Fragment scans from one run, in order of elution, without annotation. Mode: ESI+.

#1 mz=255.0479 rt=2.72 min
105.0659 7
109.0644 6
120.0142 8
135.0401 7
155.1026 13
165.0938 6
170.9846 5
189.1652 8
191.0959 7
193.0762 7
195.9064 6
197.1165 7
211.0565 24
212.0535 7
234.9585 5
253.1041 25
253.1438 6
255.0466 100

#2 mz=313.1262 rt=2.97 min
100.9151 9
105.0692 12
131.0850 13
138.0372 11
158.0613 11
173.1306 9
188.1263 10
209.0814 21
229.1933 9
237.0610 9
237.1086 36
242.1411 9
244.0871 10
265.1473 10
283.0999 10
311.1547 31
311.2535 23
313.1230 100

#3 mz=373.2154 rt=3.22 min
109.0631 33
109.1007 36
159.0765 36
177.0887 59
183.1152 31
188.1155 22
191.1028 28
207.0965 36
217.0495 30
293.2121 24
315.1947 33
316.1907 24
332.0820 23
341.1662 31
343.1925 29
357.2068 46
360.0914 23
371.1835 100

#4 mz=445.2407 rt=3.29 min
133.0671 13
143.1802 8
157.0474 8
176.0662 9
189.0927 8
194.0920 9
213.0426 8
215.1294 8
224.1537 10
261.1172 8
267.1728 8
315.1836 10
321.1230 7
347.1685 8
357.1222 8
401.1554 7
443.2536 8
445.2398 100

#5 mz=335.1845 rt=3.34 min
113.0611 11
125.0898 12
126.0645 11
135.0764 17
167.0824 17
173.0940 14
174.1904 12
179.1042 14
186.1578 11
204.0801 11
230.2734 14
255.1399 11
257.1626 13
315.1880 12
317.1718 15
317.2164 19
333.1985 17
335.1822 100

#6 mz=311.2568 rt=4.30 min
117.0708 8
137.0571 8
143.0825 8
146.1005 8
163.1518 8
164.9235 9
182.9163 8
197.0591 8
204.1004 8
222.9156 8
227.8098 8
267.1303 8
282.1804 8
285.8971 8
303.7969 9
309.2025 12
309.2370 19
311.2539 100

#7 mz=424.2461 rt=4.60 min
163.0751 9
164.1138 10
174.0905 9
189.2418 11
262.0919 10
304.1433 9
318.0621 10
344.8721 9
347.1506 12
347.2626 17
353.1678 11
388.0535 11
405.1724 10
413.2005 9
421.2383 11
422.2485 21
422.2956 18
424.2438 100

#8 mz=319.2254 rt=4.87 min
113.0591 6
133.1002 5
162.9728 12
176.1531 6
192.1003 6
196.1156 7
214.1054 5
214.8794 5
215.1420 5
218.9423 6
220.8548 6
221.1626 5
272.8994 6
272.9224 6
273.1822 9
317.1714 10
317.2142 11
319.2233 100

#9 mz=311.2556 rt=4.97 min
124.9898 10
149.0954 20
155.1176 9
173.1309 9
220.9525 9
235.1268 16
236.1337 9
239.1375 9
255.1116 10
263.1567 9
269.1182 8
285.9373 9
293.2158 9
296.2881 19
298.1751 10
309.1302 14
309.1617 15
311.2557 100

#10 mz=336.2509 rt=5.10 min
161.0966 15
165.1329 17
193.1457 44
207.0853 14
207.1609 22
208.1311 24
224.7824 15
234.1446 20
236.1537 23
248.1612 99
249.1637 23
276.9055 14
292.7523 15
298.0581 15
302.8605 17
318.2397 25
320.2455 16
336.2476 100

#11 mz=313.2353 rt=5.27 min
86.0567 11
135.0499 8
158.9386 8
209.1297 9
219.0984 9
219.1396 8
238.1781 9
245.1503 8
250.0504 9
252.9037 8
255.0766 8
263.1747 8
275.9426 8
294.1743 10
311.1284 9
311.2056 12
311.2548 79
313.2338 100

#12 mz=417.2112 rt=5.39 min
135.0534 3
175.0743 4
179.0627 4
180.0723 5
199.0767 4
219.1003 12
259.1306 19
260.1273 4
285.1430 5
287.1670 4
313.1762 12
325.1702 5
371.1854 7
372.1867 4
387.1956 7
399.3247 5
401.3358 4
417.2072 100

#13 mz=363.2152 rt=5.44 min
97.0973 3
98.1041 2
119.0845 2
151.9341 2
155.0807 2
211.0718 2
255.1534 2
257.0869 2
276.0721 2
291.1376 3
295.1292 2
309.1562 3
322.9591 3
343.1713 2
347.2007 4
349.2114 3
361.1646 4
363.2139 100

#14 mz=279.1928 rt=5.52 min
95.0486 7
105.0700 12
123.1132 7
147.1206 7
156.1392 7
159.1216 9
168.1131 7
181.1570 10
209.0806 7
235.9561 7
245.2282 9
246.2237 9
263.1846 7
263.2347 20
277.1404 12
277.1769 18
277.2104 7
279.1918 100

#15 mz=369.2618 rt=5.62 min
113.0192 9
123.0704 9
128.0933 7
133.0672 9
195.1390 7
197.0816 13
213.0661 8
243.1934 9
259.1304 8
293.2055 12
345.2099 11
351.2472 17
353.2686 9
355.1551 9
366.2755 12
367.2235 16
367.2823 8
369.2590 100

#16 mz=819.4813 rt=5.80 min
146.9787 4
200.0457 3
207.0795 3
209.0721 3
321.1446 16
322.1479 3
417.0736 3
420.9809 3
421.2312 100
421.2805 5
422.2326 31
423.2351 7
423.2914 3
426.2943 3
476.2956 3
507.1518 3
529.1240 3
577.4565 4

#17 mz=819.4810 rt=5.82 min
146.9830 3
155.0708 2
318.3543 2
321.1400 11
322.1471 3
322.1987 3
326.1505 2
343.3263 2
355.7246 2
363.1849 4
419.3013 3
420.2392 2
421.0049 2
421.0434 2
421.2326 100
421.3204 3
422.2376 24
423.2435 3

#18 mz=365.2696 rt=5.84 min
109.1031 3
147.0791 3
151.1036 4
165.0919 3
167.0701 3
168.0853 3
179.1088 4
192.9376 4
194.1393 5
221.0714 3
221.1513 3
241.1954 3
325.1556 3
347.2559 9
348.2558 5
363.1910 25
363.2441 10
365.2683 100

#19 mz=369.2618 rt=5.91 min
54.9610 10
121.0632 22
133.0970 15
135.0822 10
138.0907 26
156.0818 10
187.1453 11
189.1634 21
197.0781 15
206.1130 14
257.1729 10
270.1219 10
285.0061 11
311.1647 12
317.0415 10
358.1799 10
367.2281 32
369.2601 100

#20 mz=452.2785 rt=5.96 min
159.0743 5
165.0207 5
192.1365 5
226.9636 5
265.1563 5
288.1363 6
328.7218 6
340.3784 5
359.2619 4
380.2797 4
387.2488 4
391.9420 5
403.1430 4
412.1706 5
434.2717 5
450.2680 6
450.2948 5
452.2762 100

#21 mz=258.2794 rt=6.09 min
130.9950 6
158.0266 7
182.1230 6
183.8543 6
185.0843 6
186.0984 8
187.1017 7
193.9394 6
199.1068 6
211.1142 8
218.1245 8
219.1035 10
226.1127 6
230.1229 8
240.1082 7
256.2576 8
256.2992 13
258.2772 100

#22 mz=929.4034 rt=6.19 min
195.0582 7
213.0833 5
226.9528 5
231.1386 5
242.1141 5
281.0969 5
367.1379 13
385.1461 7
443.1890 5
453.1716 8
471.1825 11
481.2074 7
557.2155 6
567.2318 9
653.2835 15
815.3516 5
819.1753 5
929.4011 100

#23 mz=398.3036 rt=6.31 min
99.0822 5
105.0702 5
109.0987 5
197.1177 6
239.0237 5
239.0914 5
241.1424 5
257.2266 5
267.1534 8
295.1904 5
301.1367 7
302.1373 5
305.1617 5
353.2508 5
357.1481 5
375.2347 5
383.2932 8
398.3016 100

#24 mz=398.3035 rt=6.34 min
149.1501 9
177.0474 7
181.0985 7
191.0346 10
255.2201 7
273.1695 8
287.1406 7
295.1782 12
296.2643 7
300.1758 7
319.2213 7
341.1464 8
369.4436 9
380.3069 7
381.1963 8
382.1490 7
386.1359 8
398.3043 100

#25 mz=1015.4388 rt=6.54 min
220.9411 10
226.9518 10
299.1114 17
310.1511 11
337.1548 11
471.1917 13
481.2014 14
482.1924 11
560.3397 11
567.2461 17
568.2202 12
653.2695 20
739.2971 15
812.9842 10
916.6692 11
949.3705 10
1013.5334 10
1015.4408 100

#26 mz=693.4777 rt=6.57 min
95.0837 8
101.0593 8
169.2171 8
181.1170 9
182.9996 12
223.1414 9
234.1499 12
341.2593 19
353.1646 8
353.2610 12
355.2795 100
356.2841 17
375.2486 14
513.2441 10
513.9342 10
530.8199 9
680.8113 9
693.4706 30

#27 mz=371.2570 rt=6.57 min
121.0670 21
127.0499 36
147.1198 24
187.0498 22
189.1682 25
192.1059 28
205.1595 23
227.1245 22
228.1132 26
233.1945 24
239.1653 21
256.0695 23
298.2921 25
329.1943 21
350.7189 25
354.2989 25
369.2612 100
371.2533 53

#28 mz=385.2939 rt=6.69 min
121.0649 7
160.1104 5
162.1062 5
177.1720 6
226.0411 5
247.2045 6
263.1992 7
292.8587 5
294.7897 6
298.1964 5
309.0934 5
330.4023 7
345.2616 6
345.6722 6
365.2664 5
383.2295 13
383.2733 17
385.2903 100

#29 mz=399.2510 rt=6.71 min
113.0169 5
121.9600 6
163.1112 7
184.2081 5
185.1223 5
234.8695 6
241.0716 5
258.2338 6
264.1493 6
267.1631 6
270.2397 5
295.1827 6
314.6645 6
317.2010 5
329.1875 5
376.6825 5
397.2903 7
399.2491 100

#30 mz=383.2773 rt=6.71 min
100.0754 5
125.0167 5
131.0589 5
142.9969 4
176.0768 5
183.0613 6
197.0760 5
200.0715 5
216.0572 4
220.1725 8
248.1127 5
263.3283 4
270.3163 5
306.9867 5
329.7584 5
365.2721 9
381.2938 12
383.2761 100

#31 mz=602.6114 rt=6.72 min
143.9123 8
147.0790 8
173.0997 11
226.9519 8
228.9530 9
231.1871 8
240.1547 9
270.1416 8
270.3148 100
271.3190 36
311.2543 14
325.2164 9
369.0841 10
417.6764 9
481.1917 9
542.2449 8
586.7595 10
602.6107 14

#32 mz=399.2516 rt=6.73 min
109.0994 4
113.0210 4
138.0865 2
145.0869 3
191.1113 2
257.1801 2
289.1335 2
319.1590 2
319.2332 2
331.1908 4
369.6727 2
370.9060 3
382.7051 3
396.2456 2
396.2841 4
397.2369 3
397.2924 12
399.2490 100

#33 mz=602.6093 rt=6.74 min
69.0551 6
215.1042 8
247.0663 6
248.2472 7
259.1651 6
270.0235 7
270.3147 100
271.3155 40
311.2498 11
313.1635 6
333.2990 7
336.1572 7
355.1836 7
355.2795 9
363.0515 7
492.2168 6
529.2025 7
602.6018 18

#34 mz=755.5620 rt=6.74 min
149.1275 5
185.0977 7
223.1354 6
245.1117 6
256.8983 6
280.9045 5
297.0936 7
355.2805 100
356.2797 21
370.7527 5
377.1302 6
383.2875 5
404.1441 6
512.7617 6
559.9618 5
582.1346 7
678.3259 6
718.1833 6

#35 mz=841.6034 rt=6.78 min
222.0904 2
355.2805 57
356.2863 12
357.2849 2
387.2908 3
447.3107 9
449.2969 4
509.3080 100
510.3120 26
511.3138 5
838.4456 2
841.5995 3

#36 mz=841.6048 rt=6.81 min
355.2799 70
356.2842 18
357.2865 3
447.3082 2
509.3069 100
510.3092 32
511.3139 5

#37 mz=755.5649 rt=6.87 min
147.0860 5
187.8701 5
234.1073 5
249.1167 4
281.1080 4
294.8200 5
311.2631 5
312.2573 5
355.2811 100
355.9364 5
356.2837 22
357.2899 7
380.1706 5
503.2424 5
513.7448 5
532.6789 5
739.4418 5
753.3328 11

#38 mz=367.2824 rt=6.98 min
110.9740 9
152.1553 9
157.0479 9
183.1188 9
187.0533 25
229.0229 9
267.1833 9
269.2532 9
298.1042 8
309.1255 9
311.9279 9
315.0573 8
325.7523 9
333.1183 8
350.3366 16
351.3448 14
365.2555 11
367.2831 100

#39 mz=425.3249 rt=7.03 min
97.0220 4
175.1454 5
183.0954 9
184.0808 5
195.1217 4
225.1437 6
239.1586 5
240.1665 5
253.1791 6
297.2044 5
323.2159 14
325.2252 5
355.2171 6
355.2841 24
356.2782 13
356.3047 6
408.3127 6
425.3209 100

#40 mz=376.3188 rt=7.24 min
89.9895 11
136.9642 11
137.0132 10
137.0574 12
159.0847 9
177.1086 8
196.0634 10
199.1495 8
207.1004 10
235.1690 10
251.1664 10
253.1167 10
311.2534 13
365.1871 8
374.1841 11
374.2375 14
374.3239 10
376.3172 100

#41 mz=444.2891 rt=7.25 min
121.0648 1
121.0977 1
171.0710 1
171.1309 1
203.1491 1
245.1432 1
302.7365 1
311.2532 2
354.8841 1
357.4383 1
376.3184 2
395.2140 2
399.2001 1
425.3802 1
431.8156 1
441.3273 2
442.3444 1
444.2870 100

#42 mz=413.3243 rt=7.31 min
104.9520 9
131.0771 6
201.1144 7
211.0991 7
230.0867 8
257.0006 7
257.1840 7
271.1992 7
284.9086 7
336.1612 8
342.1726 7
344.9506 7
357.3855 7
374.2295 6
388.9058 6
409.2300 6
411.3587 8
413.3259 100

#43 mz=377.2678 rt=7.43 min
61.0000 5
145.9463 5
151.0983 6
157.0995 5
159.1142 6
185.1311 5
195.1282 7
209.1441 5
223.1353 5
243.0592 5
287.2443 8
306.2437 6
339.2733 5
347.3163 9
374.2969 8
375.2508 11
375.3115 6
377.2645 100

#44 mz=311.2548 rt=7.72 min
119.0019 6
149.0600 6
153.9795 7
155.0013 6
173.0709 7
174.9323 7
204.1488 6
235.1318 6
255.1214 6
256.1079 7
268.2083 6
283.9050 10
292.1945 8
294.9056 6
298.2889 7
309.1296 7
309.2201 6
311.2550 100

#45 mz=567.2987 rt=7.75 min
135.9713 8
259.2361 8
267.2153 8
316.8575 10
347.3024 8
380.2956 9
388.2118 8
430.9520 8
437.2387 8
448.2393 12
451.2102 10
459.7074 9
514.7975 8
536.0386 8
537.2723 8
539.2798 15
564.2997 8
567.2953 100

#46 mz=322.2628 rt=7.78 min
73.9728 10
131.0042 8
135.1185 8
149.0116 9
153.0647 10
171.1192 10
173.1155 10
180.1259 10
182.1340 9
198.1365 11
202.8826 11
205.1456 9
263.0862 9
279.2461 8
285.2066 8
291.9465 11
320.2535 7
322.2605 100

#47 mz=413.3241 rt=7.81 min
109.1009 9
171.1309 9
186.1365 9
199.0592 9
207.1143 10
230.9238 11
245.1494 10
247.2450 10
253.1891 9
257.1538 10
267.1825 10
295.1933 9
307.2407 10
322.2976 9
349.2522 10
369.2197 17
411.3085 11
413.3212 100

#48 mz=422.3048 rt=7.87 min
121.0650 6
132.0910 6
203.1494 9
203.1771 15
217.1618 9
220.9313 7
226.9500 12
274.1346 7
288.9203 25
308.8697 6
313.2014 11
325.2701 14
326.2643 11
326.6650 7
367.1408 7
373.2297 10
382.3985 8
422.3018 100

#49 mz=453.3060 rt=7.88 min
125.0947 41
181.0238 53
203.0189 47
236.1313 43
300.1708 53
307.1938 41
321.0914 57
353.2516 49
383.3096 43
387.2580 53
409.2428 43
413.2732 43
421.3501 40
449.4931 46
451.2418 47
451.3137 41
451.3860 71
453.3066 100

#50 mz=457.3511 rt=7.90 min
100.1152 2
161.0889 2
217.0852 2
278.1826 1
297.1418 1
299.1503 2
313.1958 2
325.2689 2
397.3867 2
409.2285 6
417.0460 2
417.3381 5
418.3376 3
443.3482 2
454.3369 2
455.2684 2
455.3574 4
457.3480 100

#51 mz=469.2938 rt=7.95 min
47.0055 8
140.0679 7
158.9590 7
177.1297 9
195.1362 7
197.0957 7
201.1316 10
322.2585 10
325.0982 8
335.9901 7
343.2224 19
371.2633 7
421.2395 10
466.5287 21
467.0251 8
467.2493 7
467.5354 19
469.2942 100

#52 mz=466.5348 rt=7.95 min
121.0627 24
179.1033 27
193.1948 20
196.1356 24
214.0404 19
256.2930 26
267.2023 29
343.2185 45
351.1670 20
353.2683 100
354.2722 40
356.2692 20
382.2037 20
387.2548 20
402.7736 21
450.3160 21
463.2519 26
466.5375 96

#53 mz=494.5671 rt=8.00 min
144.0863 9
152.1054 11
197.0447 9
199.9836 9
220.9345 10
221.1593 9
227.0139 10
231.0775 9
288.9175 9
313.2529 9
339.2180 9
392.1537 10
413.3822 9
439.2037 9
453.2165 9
478.4349 10
491.2828 9
494.5653 100

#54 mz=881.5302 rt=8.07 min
105.0683 7
155.0846 7
226.9497 10
239.0641 6
451.2457 6
470.2610 5
531.7339 6
566.8699 6
696.4222 7
697.4268 7
698.4161 6
707.2809 6
768.7356 7
809.5142 8
810.5018 8
828.8604 6
859.5966 6
881.5322 100

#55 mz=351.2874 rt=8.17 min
125.1371 3
152.8286 4
155.1131 3
207.1023 6
231.1451 3
281.1555 4
282.9084 4
288.9306 5
311.7518 4
311.7975 3
312.2616 3
319.2952 7
324.7687 4
343.2050 4
347.2470 5
349.2110 4
349.2656 5
351.2878 100

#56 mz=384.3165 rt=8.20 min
117.0602 24
163.9641 15
173.0109 19
179.0672 18
205.1970 16
246.1230 16
265.1631 18
279.1798 17
281.1387 15
293.2098 16
300.1417 20
326.2441 16
340.2026 15
367.3239 16
369.2413 19
381.2968 21
382.3053 26
384.3143 100

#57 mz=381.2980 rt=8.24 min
97.9996 2
105.0667 2
112.0836 2
142.9421 2
206.0758 2
245.2148 2
254.1102 2
291.2495 2
301.1869 2
304.2566 8
311.2079 2
335.1693 2
356.6747 3
367.2622 2
378.3289 3
379.0734 2
379.2816 39
381.2966 100

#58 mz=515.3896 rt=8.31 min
135.1180 6
140.0769 7
183.9727 7
198.9913 8
199.1373 6
242.9287 6
262.1822 6
264.1033 9
272.1039 6
288.9199 7
335.1867 9
361.0892 6
361.2140 8
376.3253 15
469.2284 7
497.3695 6
513.3380 6
515.3882 100

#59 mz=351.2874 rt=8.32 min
155.1091 7
156.1380 6
163.1442 6
219.2077 6
229.1970 6
239.1348 6
252.1261 6
273.1332 6
287.2450 7
301.2906 7
303.2284 6
303.2596 6
319.2970 10
324.6961 7
335.2896 6
336.3218 21
349.2693 12
351.2859 100

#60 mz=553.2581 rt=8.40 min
115.0594 10
136.0941 7
223.0880 8
246.1101 10
275.9892 8
293.1820 8
299.1950 31
313.2747 9
336.7744 7
360.9273 8
365.2740 7
387.4430 7
419.1989 12
420.2101 7
427.8333 9
472.7584 10
532.3163 9
553.2520 100

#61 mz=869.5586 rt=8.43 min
191.0288 8
206.7591 8
223.1236 8
345.1759 9
364.2054 8
448.1806 9
448.3323 9
475.1545 10
553.2554 100
554.2587 43
555.2584 13
555.3013 8
564.9467 8
571.2451 8
620.0414 8
659.1486 8
846.6022 8
867.5727 9

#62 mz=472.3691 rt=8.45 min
133.0901 50
151.1084 49
233.0581 47
255.1629 47
277.1579 44
296.1992 47
329.2382 47
335.0784 51
364.3426 43
407.4605 49
423.2403 48
427.2328 50
429.2634 47
433.3071 82
437.3508 60
453.3450 45
469.3548 44
472.3665 100

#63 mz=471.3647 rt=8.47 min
91.0517 6
120.0551 5
207.1802 5
242.9231 6
292.8414 7
365.3081 6
383.2274 7
397.3471 6
406.3041 6
409.2341 6
413.2623 5
425.1576 6
431.2532 7
453.3325 6
467.5324 5
469.2808 6
469.3293 5
471.3648 100

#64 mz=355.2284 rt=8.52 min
111.0786 6
111.1123 5
114.0924 6
156.1510 8
157.1250 7
167.1731 6
174.1517 6
179.1061 6
261.8868 6
265.2474 6
269.9882 6
288.9240 18
291.3009 6
319.2965 9
336.2789 6
336.7714 5
353.2772 9
355.2267 100

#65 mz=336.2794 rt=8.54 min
79.9488 2
130.9998 11
149.0102 3
161.9823 2
174.2017 2
178.1299 4
187.1327 4
192.0017 2
196.1350 2
227.7413 2
232.8094 2
281.2120 5
293.0362 2
299.2286 2
299.2932 2
309.2442 2
317.2391 2
336.2784 100

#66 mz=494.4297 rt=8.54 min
130.9974 3
178.1291 12
187.1350 9
196.1356 4
205.1439 2
224.1542 4
336.2786 100
336.7794 45
337.2802 19
337.7887 3
355.2494 7
356.2538 2
356.7891 2
357.2546 2
373.2599 4
494.4225 2

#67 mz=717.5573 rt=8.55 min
281.2128 5
299.2266 11
355.2516 51
356.2563 7
373.2614 22
374.2651 5
391.2574 4
399.3075 4
401.2568 100
402.2602 20
403.2566 9
404.2542 4
404.2959 4
405.2523 4
419.2658 8
671.5587 9
672.5435 5
717.5505 10

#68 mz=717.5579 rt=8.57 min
281.2127 10
299.2227 5
300.2307 4
317.2351 7
339.2828 6
355.2509 44
356.2579 10
373.2620 32
374.2622 7
398.3054 5
401.2565 100
402.2609 35
403.2563 8
419.2679 11
420.2701 5
671.5486 9
672.5422 6
717.5526 23

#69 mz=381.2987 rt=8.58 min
142.1558 7
147.9398 7
187.1266 6
223.1391 6
227.1440 9
253.1294 6
253.1864 6
263.1737 6
323.1277 6
328.3004 7
336.2750 7
339.2874 10
342.2765 7
347.3399 7
359.3380 6
379.2199 13
379.2899 8
381.2975 100

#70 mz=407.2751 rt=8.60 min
97.0992 10
181.8063 9
227.2335 8
279.1722 6
285.7896 9
289.1982 6
301.1386 8
339.2858 100
339.4133 7
340.2901 25
341.2878 7
348.2672 9
361.2699 6
375.2776 7
404.3401 8
405.2496 7
405.2977 6

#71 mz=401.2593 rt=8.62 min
126.0310 5
187.0878 5
228.7447 5
282.2134 8
299.2228 11
311.2272 5
317.2402 5
355.2484 27
355.7536 7
371.1816 5
373.2615 10
391.2834 5
398.2893 8
398.3386 7
399.2057 7
399.2842 6
399.3181 6
401.2575 100

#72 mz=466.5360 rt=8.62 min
121.0974 9
124.9541 7
139.0400 8
144.8160 8
207.1368 7
209.1181 8
281.2179 8
336.2715 10
344.2036 8
355.7536 8
356.7266 7
365.2617 9
423.2346 19
424.2325 7
433.3546 7
435.6822 9
464.2621 7
466.5291 100

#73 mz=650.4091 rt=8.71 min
105.0374 7
177.0444 8
223.0520 8
249.1322 7
288.9201 8
309.0856 7
319.1282 7
336.2752 10
339.2844 100
377.2189 8
446.8732 8
465.2019 8
495.6934 9
618.8221 8
622.3624 11
641.5201 7
647.4277 14
650.4165 14

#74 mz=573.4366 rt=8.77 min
111.0847 7
155.9939 6
181.1277 6
369.0873 6
394.2263 6
402.3055 8
417.7408 6
422.3381 8
423.2303 8
437.1919 6
461.8553 6
494.5820 6
529.3442 7
534.1865 7
540.3350 7
540.4472 6
554.2678 6
573.4324 100

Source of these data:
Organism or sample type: Cyanobacteria
Acquired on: maXis
Study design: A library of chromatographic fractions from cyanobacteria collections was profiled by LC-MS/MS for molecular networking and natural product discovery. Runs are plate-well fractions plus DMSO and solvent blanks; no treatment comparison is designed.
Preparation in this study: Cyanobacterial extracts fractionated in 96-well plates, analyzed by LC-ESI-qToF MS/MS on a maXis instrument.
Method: LC-ESI-qToF MS/MS, maXis
Dataset: Cyanobacteria
